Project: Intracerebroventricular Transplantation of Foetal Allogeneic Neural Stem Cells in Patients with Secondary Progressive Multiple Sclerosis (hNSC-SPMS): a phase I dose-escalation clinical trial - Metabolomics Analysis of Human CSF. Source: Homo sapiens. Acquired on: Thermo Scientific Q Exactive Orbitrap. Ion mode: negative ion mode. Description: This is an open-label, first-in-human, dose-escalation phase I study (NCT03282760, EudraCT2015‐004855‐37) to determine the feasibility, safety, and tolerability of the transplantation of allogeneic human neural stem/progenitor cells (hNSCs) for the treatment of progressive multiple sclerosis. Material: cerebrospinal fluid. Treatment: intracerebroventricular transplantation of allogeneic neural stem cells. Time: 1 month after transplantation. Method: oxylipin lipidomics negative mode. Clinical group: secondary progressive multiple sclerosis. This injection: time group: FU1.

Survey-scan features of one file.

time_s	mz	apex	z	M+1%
38	244.8879	2.3e5	-	-
38	664.7001	2.2e5	-	-
38	544.7449	2.0e5	-	-
38	774.5833	1.9e5	-	-
38	176.8998	1.6e5	-	-
38	736.6813	1.6e5	-	-
38	784.6109	1.5e5	-	-
38	660.6619	3.0e5	-	-
38	334.8516	2.9e5	-	-
38	206.9078	2.6e5	-	-
38	350.8111	2.4e5	-	-
38	654.6715	2.3e5	-	-
38	340.9165	2.3e5	-	-
38	164.9263	2.2e5	-	-
38	718.6209	2.2e5	-	-
38	292.8528	2.0e5	-	-
38	594.6714	1.9e5	-	-
38	766.5514	1.9e5	-	-
38	604.6541	1.7e5	-	-
38	288.9365	1.6e5	-	-
38	342.9133	1.5e5	-	-
38	292.8179	1.4e5	-	-
38	476.7572	3.0e5	-	-
38	266.8641	3.0e5	-	-
38	270.9922	2.9e5	-	-
38	714.6274	2.8e5	-	-
38	264.8670	2.5e5	-	-
38	324.8228	2.2e5	-	-
38	644.6425	2.2e5	-	-
38	764.5545	2.1e5	-	-
38	536.6660	2.0e5	-	-
38	236.8561	1.9e5	-	-
38	264.9274	1.9e5	-	-
38	208.9048	1.9e5	-	-
38	468.7255	1.9e5	-	-
38	272.9290	1.8e5	-	-
38	606.6517	1.5e5	-	-
38	388.9223	1.4e5	-	-
39	526.6841	3.0e5	-	-
39	203.0039	2.6e5	-	-
39	754.5257	2.6e5	-	-
39	156.9982	2.6e5	-	-
39	120.9535	2.5e5	-	-
39	594.6250	2.3e5	-	-
39	478.7074	2.3e5	-	-
39	634.6131	2.3e5	-	-
39	756.5224	1.9e5	-	-
39	598.6209	1.7e5	-	-
39	564.7192	1.6e5	-	-
39	538.6631	1.6e5	-	-
39	480.7047	1.5e5	-	-
39	326.8198	1.5e5	-	-
39	586.6412	1.5e5	-	-
39	622.6776	1.2e5	-	-
39	143.0338	3.0e5	-	-
39	408.7699	2.7e5	-	-
39	624.5844	2.5e5	-	-
39	700.5586	2.5e5	-	-
39	658.5565	2.4e5	-	-
39	390.8436	2.2e5	-	-
39	252.9013	2.2e5	-	-
39	164.9085	1.9e5	-	-
39	672.6032	1.8e5	-	-
39	633.5933	1.8e5	-	-
39	662.5725	1.7e5	-	-
39	322.8257	1.6e5	-	-
39	624.6749	1.4e5	-	-
39	643.6213	1.4e5	-	-
39	274.9263	1.3e5	-	-
39	292.8067	2.7e5	-	-
39	642.6006	2.7e5	-	-
39	596.6225	2.6e5	-	-
39	654.5410	2.6e5	-	-
39	748.4904	2.4e5	-	-
39	600.5974	2.0e5	-	-
39	254.8984	1.9e5	-	-
39	388.8464	1.9e5	-	-
39	506.7603	1.6e5	-	-
39	260.9634	1.6e5	-	-
39	257.0753	1.4e5	-	-
39	634.5686	2.7e5	-	-
39	262.9761	2.2e5	-	-
39	518.6523	2.1e5	-	-
39	659.5555	1.8e5	-	-
39	599.5995	1.7e5	-	-
39	702.5112	1.6e5	-	-
39	566.7155	1.5e5	-	-
39	400.7381	1.4e5	-	-
39	352.7624	1.1e5	-	-
40	652.5446	2.6e5	-	-
40	644.5534	2.1e5	-	-
40	657.5589	2.1e5	-	-
40	771.4588	1.9e5	-	-
40	466.6818	1.8e5	-	-
40	592.5868	1.8e5	-	-
40	472.6728	1.7e5	-	-
40	626.5595	1.7e5	-	-
40	742.4773	1.6e5	-	-
40	597.5806	1.4e5	-	-
40	322.9320	1.3e5	-	-
40	593.5863	2.5e5	-	-
40	622.5654	2.3e5	-	-
40	655.5396	2.2e5	-	-
40	316.7910	2.1e5	-	-
40	596.5823	2.0e5	-	-
40	770.4597	2.0e5	-	-
40	682.5222	1.9e5	-	-
40	392.7064	1.6e5	-	-
40	501.6345	1.4e5	-	-
40	612.7251	3.0e5	-	-
40	595.5832	3.0e5	-	-
40	638.5182	2.6e5	-	-
40	256.8352	2.5e5	-	-
40	681.5246	2.4e5	-	-
40	741.4803	2.0e5	-	-
40	254.8380	1.9e5	-	-
40	719.1496	1.8e5	-	-
40	410.7207	1.8e5	-	-
40	346.7275	1.8e5	-	-
40	658.5113	1.8e5	-	-
40	226.8157	1.7e5	-	-
40	590.5888	1.5e5	-	-
40	312.7969	1.4e5	-	-
40	412.7179	1.3e5	-	-
40	244.8694	1.3e5	-	-
41	696.4764	3.1e5	-	-
41	110.9247	3.0e5	-	-
41	625.5614	3.0e5	-	-
41	628.5363	2.9e5	1	59
41	456.6542	2.9e5	-	-
41	492.8136	2.6e5	-	-
41	464.6419	2.6e5	-	-
41	655.5162	2.6e5	-	-
41	314.7942	2.5e5	-	-
41	530.6315	2.5e5	-	-
41	587.5740	2.3e5	-	-
41	194.9724	2.2e5	-	-
41	154.0611	2.2e5	-	-
41	380.8904	2.0e5	-	-
41	672.6809	2.0e5	-	-
41	692.5280	2.0e5	-	-
41	614.7220	1.9e5	-	-
41	185.9806	1.7e5	-	-
41	711.5019	1.7e5	-	-
41	524.5974	1.6e5	-	-
41	244.8092	1.4e5	-	-
41	436.7758	1.3e5	-	-
41	602.5718	1.2e5	-	-
41	110.8976	1.1e5	-	-
41	594.5851	2.9e5	-	-
41	763.4467	2.5e5	-	-
41	514.6133	2.5e5	-	-
41	690.4860	2.4e5	-	-
41	599.5552	2.4e5	-	-
41	670.6847	2.4e5	-	-
41	112.9217	2.2e5	-	-
41	597.5574	2.1e5	-	-
41	144.9537	2.0e5	-	-
41	306.7623	1.9e5	-	-
41	423.0739	1.9e5	-	-
41	108.9006	1.8e5	-	-
41	575.1061	1.8e5	-	-
41	709.4813	1.7e5	-	-
41	642.5562	1.7e5	-	-
41	398.6947	1.7e5	-	-
41	258.8324	1.6e5	-	-
41	754.4348	1.5e5	-	-
41	646.5526	1.5e5	-	-
41	698.4737	1.5e5	-	-
41	260.7869	1.5e5	-	-
41	632.5285	2.5e5	-	-
41	554.6905	2.4e5	-	-
41	156.8945	2.3e5	-	-
41	404.6862	2.0e5	-	-
41	651.5469	2.0e5	-	-
41	598.5562	2.0e5	-	-
41	645.5327	1.8e5	-	-
41	688.4890	1.6e5	-	-
41	596.5590	1.4e5	-	-
42	707.4852	2.8e5	-	-
42	498.7291	2.8e5	-	-
42	510.6222	2.3e5	-	-
42	773.4287	2.3e5	1	62
42	340.7364	2.3e5	-	-
42	742.4518	2.3e5	1	66
42	296.8008	1.7e5	-	-
42	144.9662	1.5e5	-	-
42	248.8034	1.5e5	-	-
42	148.8627	1.5e5	-	-
42	237.0018	1.4e5	-	-
42	627.5359	3.1e5	-	-
42	657.5133	3.0e5	-	-
42	684.4948	3.0e5	1	45
42	260.9792	2.9e5	-	-
42	438.7731	2.9e5	-	-
42	582.5564	2.7e5	-	-
42	672.5144	2.4e5	-	-
42	561.5898	2.4e5	-	-
42	614.6460	2.3e5	-	-
42	705.4886	2.2e5	-	-
42	739.4571	2.1e5	-	-
42	304.7650	2.0e5	-	-
42	503.6310	1.9e5	-	-
42	186.9406	1.7e5	-	-
42	752.4375	1.7e5	-	-
42	654.5181	1.6e5	-	-
42	224.9793	1.6e5	-	-
42	674.5988	1.6e5	-	-
42	368.8609	1.6e5	-	-
42	115.0023	1.5e5	-	-
42	524.6410	1.4e5	-	-
42	494.7348	1.3e5	-	-
42	274.9884	1.2e5	-	-
42	750.4398	1.2e5	-	-
42	382.1004	1.1e5	-	-
42	160.9977	3.1e5	-	-
42	185.9931	3.0e5	-	-
42	656.5145	2.3e5	-	-
42	706.4846	2.3e5	-	-
42	708.4822	2.2e5	-	-
42	222.9987	2.2e5	-	-
42	162.9770	2.2e5	-	-
42	105.0179	2.2e5	-	-
42	279.0389	2.1e5	-	-
42	248.9781	1.8e5	-	-
42	728.6435	1.8e5	-	-
42	630.5326	1.7e5	-	-
42	732.5571	1.6e5	-	-
42	208.9851	1.5e5	-	-
42	564.7193	1.5e5	-	-
42	191.0552	1.5e5	-	-
42	730.6398	1.5e5	-	-
42	624.7367	1.3e5	-	-
42	594.5624	1.3e5	-	-
42	600.5523	1.2e5	-	-
43	195.0503	2.8e5	-	-
43	275.0539	2.4e5	-	-
43	187.0371	2.2e5	-	-
43	197.0216	2.1e5	-	-
43	209.0662	2.0e5	-	-
43	593.5645	2.0e5	-	-
43	115.0387	1.8e5	-	-
43	367.1052	1.7e5	-	-
43	612.6492	1.6e5	-	-
43	219.0449	2.7e5	-	-
43	132.0555	1.8e5	-	-
43	147.0287	1.8e5	-	-
43	412.8077	1.6e5	-	-
43	180.0587	1.5e5	-	-
43	148.0505	1.4e5	-	-
43	534.7158	1.1e5	-	-
43	298.8873	2.3e5	-	-
43	120.0554	2.0e5	-	-
43	354.8490	1.9e5	-	-
43	149.0444	1.8e5	-	-
43	151.0250	1.8e5	-	-
43	356.8460	1.7e5	-	-
43	134.0347	1.6e5	-	-
43	115.9194	1.6e5	-	-
43	294.8149	1.6e5	-	-
43	151.0600	1.5e5	-	-
43	131.0335	1.5e5	-	-
43	136.0504	1.2e5	-	-
43	352.7736	1.1e5	-	-
44	150.0662	1.9e5	-	-
44	236.8561	1.8e5	-	-
44	100.9322	1.3e5	-	-
44	395.0961	1.2e5	-	-
44	118.0497	9.9e4	-	-
44	122.0347	8.1e4	-	-
44	215.3610	1.6e5	-	-
45	214.7022	1.3e5	-	-
45	791.4651	1.3e5	-	-
45	425.0711	8.2e4	-	-
45	789.4682	1.4e5	-	-
45	166.8332	1.2e5	-	-
45	793.4625	8.2e4	-	-
45	242.9785	5.7e4	-	-
45	339.8976	3.0e5	-	-
45	341.8945	2.8e5	-	-
45	170.8323	2.6e5	-	-
45	241.0117	1.9e5	-	-
45	232.9881	1.6e5	-	-
45	168.8352	1.4e5	-	-
45	201.0340	1.1e5	-	-
45	267.9443	1.1e5	-	-
45	566.7780	1.0e5	-	-
45	343.8914	9.5e4	-	-
45	125.0344	8.3e4	-	-
45	227.9993	7.8e4	-	-
46	255.8220	2.7e5	-	-
46	257.8191	2.4e5	-	-
46	255.8398	1.7e5	-	-
46	180.0657	1.2e5	-	-
46	207.0505	1.1e5	-	-
46	172.8292	1.0e5	-	-
46	564.7811	9.5e4	-	-
46	183.0150	9.0e4	-	-
46	410.7315	8.7e4	-	-
46	281.0361	7.7e4	-	-
46	197.0310	7.5e4	-	-
46	118.9256	6.8e4	-	-
46	554.5737	6.1e4	-	-
46	181.0377	5.7e4	-	-
46	612.5332	5.7e4	-	-
46	494.6185	4.8e4	-	-
46	226.9763	4.8e4	-	-
46	157.8617	2.6e5	-	-
46	151.8730	1.1e5	-	-
46	114.9327	7.5e4	-	-
47	154.8677	2.7e5	-	-
47	156.8647	1.7e5	-	-
47	137.8906	1.2e5	-	-
47	322.7397	9.3e4	-	-
47	290.0883	7.7e4	-	-
47	438.6563	7.3e4	-	-
47	642.6913	6.9e4	-	-
47	308.9058	6.8e4	-	-
47	556.5710	6.3e4	-	-
47	346.7275	6.3e4	-	-
47	581.6702	6.1e4	-	-
47	614.5298	6.0e4	-	-
47	204.8248	5.8e4	-	-
47	700.6498	5.6e4	-	-
47	366.8642	5.4e4	-	-
47	378.7010	5.3e4	-	-
47	380.6981	5.2e4	-	-
47	250.9471	5.2e4	-	-
47	250.9542	2.8e5	-	-
47	197.5162	2.6e5	-	-
47	117.9274	2.3e5	-	-
47	195.5238	2.2e5	-	-
47	173.8418	2.1e5	-	-
47	264.7810	1.7e5	-	-
47	132.8990	1.4e5	-	-
47	199.5091	1.2e5	-	-
47	525.7084	1.2e5	-	-
47	583.6671	9.1e4	-	-
47	366.0572	9.0e4	-	-
47	180.8588	8.4e4	-	-
47	259.0225	8.3e4	-	-
47	586.7294	8.2e4	-	-
47	368.8613	7.9e4	-	-
47	453.7840	7.9e4	-	-
47	226.8159	7.8e4	-	-
47	146.0448	7.1e4	-	-
47	585.6641	6.9e4	-	-
47	496.6154	6.7e4	-	-
47	436.6597	6.0e4	-	-
47	178.8578	5.9e4	-	-
47	502.0882	5.7e4	-	-
47	370.8583	5.4e4	-	-
47	524.5976	4.8e4	-	-
47	670.4918	4.4e4	-	-
47	202.8276	4.0e4	-	-
47	308.7594	3.9e4	-	-
47	148.8627	2.0e5	-	-
47	320.7426	1.4e5	-	-
47	526.7736	1.0e5	-	-
47	523.7112	9.4e4	-	-
47	644.6884	9.2e4	-	-
47	527.7052	8.3e4	-	-
47	274.1045	8.1e4	-	-
47	319.8786	7.1e4	-	-
47	465.7527	6.8e4	-	-
47	528.7707	6.4e4	-	-
47	224.8187	6.4e4	-	-
47	340.7118	6.3e4	-	-
47	338.7148	6.2e4	-	-
47	318.7456	6.2e4	-	-
47	469.7467	5.5e4	-	-
47	187.0718	5.3e4	-	-
47	259.8949	5.2e4	-	-
47	324.7365	5.0e4	-	-
47	191.9275	4.7e4	-	-
47	407.7941	4.6e4	-	-
47	250.9753	4.1e4	-	-
48	175.8388	1.8e5	-	-
48	260.7869	1.7e5	-	-
48	237.9150	1.4e5	-	-
48	170.8469	1.1e5	-	-
48	584.7327	1.1e5	-	-
48	467.7495	9.1e4	-	-
48	355.8553	8.6e4	-	-
48	252.9513	8.1e4	-	-
48	178.8328	7.7e4	-	-
48	455.7810	7.6e4	-	-
48	207.9227	7.0e4	-	-
48	184.9034	6.8e4	-	-
48	470.8121	6.7e4	-	-
48	108.9006	6.7e4	-	-
48	177.8360	5.6e4	-	-
48	310.9028	5.5e4	-	-
48	168.8490	5.2e4	-	-
48	107.9057	4.7e4	-	-
48	375.8142	4.4e4	-	-
48	167.8333	3.1e5	-	-
48	328.9190	2.1e5	-	-
48	166.8350	1.7e5	-	-
48	197.5202	1.2e5	-	-
